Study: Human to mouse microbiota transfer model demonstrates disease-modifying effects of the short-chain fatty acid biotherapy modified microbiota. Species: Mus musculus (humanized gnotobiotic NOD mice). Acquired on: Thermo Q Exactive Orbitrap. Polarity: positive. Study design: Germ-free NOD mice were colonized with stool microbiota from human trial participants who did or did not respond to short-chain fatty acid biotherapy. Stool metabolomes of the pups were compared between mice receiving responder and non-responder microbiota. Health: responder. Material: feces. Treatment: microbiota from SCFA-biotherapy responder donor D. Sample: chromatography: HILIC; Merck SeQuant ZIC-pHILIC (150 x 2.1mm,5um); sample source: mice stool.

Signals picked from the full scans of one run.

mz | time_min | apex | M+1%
358.1121 | 9.87 | 1.1e6 | -
171.1132 | 9.88 | 2.3e6 | -
587.1809 | 9.88 | 1.6e6 | -
336.1288 | 9.88 | 1.1e6 | -
237.1601 | 9.90 | 2.1e6 | -
118.0653 | 9.90 | 1.6e6 | -
270.1818 | 9.90 | 1.3e6 | -
255.0975 | 9.90 | 1.1e6 | -
149.0601 | 9.91 | 1.7e6 | -
131.0494 | 9.91 | 1.6e6 | -
591.1332 | 9.91 | 1.1e6 | -
309.1067 | 9.93 | 1.4e6 | -
280.1046 | 9.93 | 1.1e6 | -
129.1049 | 9.94 | 3.3e6 | -
234.1535 | 9.94 | 2.8e6 | -
311.1607 | 9.94 | 2.2e6 | -
183.0770 | 9.94 | 1.9e6 | -
206.0663 | 9.96 | 2.6e6 | -
126.0663 | 9.96 | 2.3e6 | -
103.0543 | 9.96 | 2.2e6 | -
389.2400 | 9.96 | 2.0e6 | -
172.1085 | 9.96 | 1.8e6 | -
320.1343 | 9.96 | 1.6e6 | -
292.0911 | 9.96 | 1.5e6 | -
210.0507 | 9.96 | 1.2e6 | -
274.1653 | 9.96 | 1.1e6 | -
309.1814 | 9.96 | 1.1e6 | -
287.1237 | 9.97 | 5.1e6 | 16
277.1163 | 9.97 | 4.8e6 | -
426.2241 | 9.97 | 3.1e6 | 26
167.0825 | 9.97 | 2.5e6 | -
282.1337 | 9.97 | 1.4e6 | -
439.2559 | 9.97 | 1.2e6 | -
150.0764 | 9.97 | 1.1e6 | -
208.0833 | 9.99 | 1.8e6 | -
303.1446 | 9.99 | 1.3e6 | -
421.3066 | 9.99 | 1.1e6 | -
246.0979 | 10.00 | 3.1e6 | -
190.0984 | 10.00 | 2.2e6 | -
229.1437 | 10.00 | 2.1e6 | -
207.0799 | 10.00 | 1.7e6 | -
247.1544 | 10.00 | 1.5e6 | -
371.1447 | 10.00 | 1.3e6 | -
404.1547 | 10.00 | 1.1e6 | -
379.2959 | 10.02 | 2.2e6 | -
175.1233 | 10.02 | 1.8e6 | -
401.2031 | 10.02 | 1.4e6 | -
455.1169 | 10.02 | 1.2e6 | -
148.1124 | 10.02 | 1.1e6 | -
461.2143 | 10.02 | 1.1e6 | -
541.3395 | 10.03 | 4.0e6 | -
450.1613 | 10.03 | 2.1e6 | -
378.1182 | 10.03 | 1.4e6 | -
211.1335 | 10.03 | 1.3e6 | -
451.2563 | 10.03 | 1.3e6 | -
359.2657 | 10.05 | 2.2e6 | -
244.1111 | 10.05 | 2.1e6 | -
266.1249 | 10.05 | 1.8e6 | -
217.1552 | 10.05 | 1.7e6 | -
145.0498 | 10.05 | 1.1e6 | -
230.9938 | 10.06 | 3.5e6 | -
252.9757 | 10.06 | 2.8e6 | -
201.0959 | 10.06 | 1.4e6 | -
355.1865 | 10.06 | 1.1e6 | -
243.1070 | 10.06 | 1.1e6 | -
542.3425 | 10.08 | 1.7e6 | -
200.1288 | 10.08 | 1.6e6 | -
129.0548 | 10.08 | 1.6e6 | -
211.0705 | 10.08 | 1.4e6 | -
224.1143 | 10.09 | 3.4e6 | -
239.1393 | 10.09 | 2.0e6 | -
137.0271 | 10.09 | 1.9e6 | -
199.1082 | 10.09 | 1.9e6 | -
338.1235 | 10.09 | 1.1e6 | -
355.1495 | 10.11 | 2.2e6 | -
281.1116 | 10.12 | 4.7e6 | -
300.1569 | 10.12 | 4.1e6 | -
186.1129 | 10.12 | 2.4e6 | -
210.0765 | 10.12 | 2.1e6 | -
415.1826 | 10.12 | 1.9e6 | -
195.0879 | 10.12 | 1.3e6 | -
204.1232 | 10.14 | 3.6e6 | -
337.1393 | 10.14 | 2.7e6 | -
335.1452 | 10.14 | 1.8e6 | -
160.0742 | 10.14 | 1.1e6 | -
348.1290 | 10.14 | 1.1e6 | -
304.1651 | 10.15 | 3.5e6 | -
184.0973 | 10.15 | 3.0e6 | -
279.1707 | 10.15 | 2.1e6 | -
367.1648 | 10.15 | 1.6e6 | -
141.1138 | 10.15 | 1.1e6 | -
352.1510 | 10.15 | 1.1e6 | -
334.0926 | 10.17 | 5.0e6 | -
138.0432 | 10.17 | 2.4e6 | -
329.1467 | 10.17 | 2.1e6 | -
322.1385 | 10.17 | 1.5e6 | -
159.1132 | 10.17 | 1.4e6 | -
383.3269 | 10.17 | 1.1e6 | -
362.1072 | 10.18 | 4.1e6 | -
294.1199 | 10.20 | 2.7e6 | -
